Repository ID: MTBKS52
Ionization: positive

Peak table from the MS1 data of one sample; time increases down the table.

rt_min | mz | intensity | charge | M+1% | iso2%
14.13 | 223.986 | 5.8e1 | - | - | -
14.13 | 485.105 | 2.8e1 | - | - | -
14.13 | 101.010 | 1.9e1 | - | - | -
14.14 | 279.227 | 4.1e1 | 1 | 29 | -
14.14 | 101.963 | 1.3e1 | - | - | -
14.15 | 186.976 | 4.3e1 | - | - | -
14.15 | 466.437 | 1.5e1 | - | - | -
14.15 | 464.413 | 1.4e1 | - | - | -
14.15 | 540.547 | 1.3e1 | - | - | -
14.15 | 124.961 | 1.1e1 | - | - | -
14.16 | 270.093 | 3.9e1 | - | - | -
14.16 | 112.514 | 3.2e1 | - | - | -
14.16 | 245.876 | 2.4e1 | - | - | -
14.16 | 313.906 | 1.7e1 | - | - | -
14.16 | 449.244 | 1.6e1 | - | - | -
14.16 | 663.442 | 1.0e1 | - | - | -
14.17 | 145.949 | 3.1e1 | - | - | -
14.17 | 707.467 | 1.5e1 | - | - | -
14.17 | 751.524 | 1.2e1 | - | - | -
14.18 | 157.079 | 2.0e1 | - | - | -
14.18 | 490.434 | 1.7e1 | - | - | -
14.18 | 438.395 | 1.4e1 | - | - | -
14.18 | 560.492 | 1.0e1 | - | - | -
14.19 | 619.429 | 2.0e1 | - | - | -
14.19 | 140.952 | 1.4e1 | - | - | -
14.19 | 494.460 | 1.4e1 | - | - | -
14.19 | 101.006 | 1.4e1 | - | - | -
14.20 | 290.599 | 1.7e1 | - | - | -
14.20 | 608.594 | 1.4e1 | - | - | -
14.21 | 142.987 | 2.5e1 | - | - | -
14.21 | 596.615 | 1.0e1 | - | - | -
14.21 | 241.877 | 3.1e1 | - | - | -
14.21 | 443.331 | 2.3e1 | - | - | -
14.21 | 564.548 | 1.6e1 | - | - | -
14.21 | 125.968 | 1.5e1 | - | - | -
14.22 | 478.418 | 1.6e1 | - | - | -
14.22 | 335.242 | 1.0e1 | - | - | -
14.23 | 157.080 | 2.0e1 | - | - | -
14.23 | 117.957 | 1.1e1 | - | - | -
14.24 | 113.013 | 3.6e1 | - | - | -
14.24 | 568.565 | 1.4e1 | - | - | -
14.24 | 490.426 | 1.3e1 | - | - | -
14.26 | 128.951 | 1.2e1 | - | - | -
14.27 | 615.400 | 5.5e1 | - | - | -
14.27 | 531.382 | 4.2e1 | - | - | -
14.27 | 614.486 | 1.5e1 | - | - | -
14.27 | 114.012 | 1.4e1 | - | - | -
14.27 | 1088.204 | 1.2e1 | - | - | -
14.27 | 582.593 | 1.2e1 | - | - | -
14.27 | 101.507 | 1.1e1 | - | - | -
14.27 | 575.399 | 2.7e1 | - | - | -
14.27 | 165.981 | 2.5e1 | - | - | -
14.27 | 137.962 | 2.1e1 | - | - | -
14.27 | 271.092 | 2.0e1 | - | - | -
14.27 | 382.241 | 1.1e1 | - | - | -
14.28 | 141.981 | 4.3e1 | - | - | -
14.28 | 573.391 | 3.3e1 | - | - | -
14.28 | 110.014 | 2.4e1 | - | - | -
14.28 | 619.413 | 2.3e1 | - | - | -
14.28 | 540.546 | 1.5e1 | - | - | -
14.28 | 270.595 | 1.4e1 | - | - | -
14.28 | 365.233 | 1.0e1 | - | - | -
14.29 | 138.973 | 2.4e1 | - | - | -
14.29 | 144.977 | 2.1e1 | - | - | -
14.29 | 608.599 | 1.3e1 | - | - | -
14.29 | 124.956 | 1.2e1 | - | - | -
14.30 | 145.953 | 3.0e1 | - | - | -
14.30 | 157.076 | 2.1e1 | - | - | -
14.30 | 552.541 | 1.7e1 | - | - | -
14.30 | 620.607 | 1.6e1 | - | - | -
14.30 | 317.210 | 1.3e1 | - | - | -
14.30 | 560.508 | 1.0e1 | - | - | -
14.31 | 115.962 | 3.0e1 | - | - | -
14.31 | 383.253 | 2.9e1 | - | - | -
14.31 | 598.388 | 1.5e1 | - | - | -
14.31 | 440.411 | 1.2e1 | - | - | -
14.31 | 592.560 | 1.1e1 | - | - | -
14.31 | 143.064 | 1.1e1 | - | - | -
14.32 | 443.331 | 2.7e1 | - | - | -
14.32 | 487.348 | 2.7e1 | 1 | 36 | -
14.32 | 141.948 | 2.5e1 | - | - | -
14.32 | 101.068 | 2.3e1 | - | - | -
14.33 | 541.178 | 3.8e1 | - | - | -
14.33 | 496.468 | 1.9e1 | - | - | -
14.33 | 650.645 | 1.0e1 | - | - | -
14.34 | 243.878 | 5.0e1 | - | - | -
14.34 | 504.451 | 2.2e1 | - | - | -
14.34 | 113.959 | 1.7e1 | - | - | -
14.34 | 570.447 | 1.6e1 | - | - | -
14.34 | 317.212 | 1.4e1 | - | - | -
14.35 | 140.993 | 5.0e1 | - | - | -
14.35 | 578.186 | 1.9e1 | - | - | -
14.35 | 596.600 | 1.3e1 | - | - | -
14.35 | 365.243 | 1.0e1 | - | - | -
14.36 | 540.187 | 2.3e1 | - | - | -
14.36 | 438.410 | 1.2e1 | - | - | -
14.37 | 578.549 | 1.8e1 | - | - | -
14.37 | 470.455 | 1.0e1 | - | - | -
14.38 | 609.624 | 1.1e1 | - | - | -
14.38 | 113.962 | 1.8e1 | - | - | -
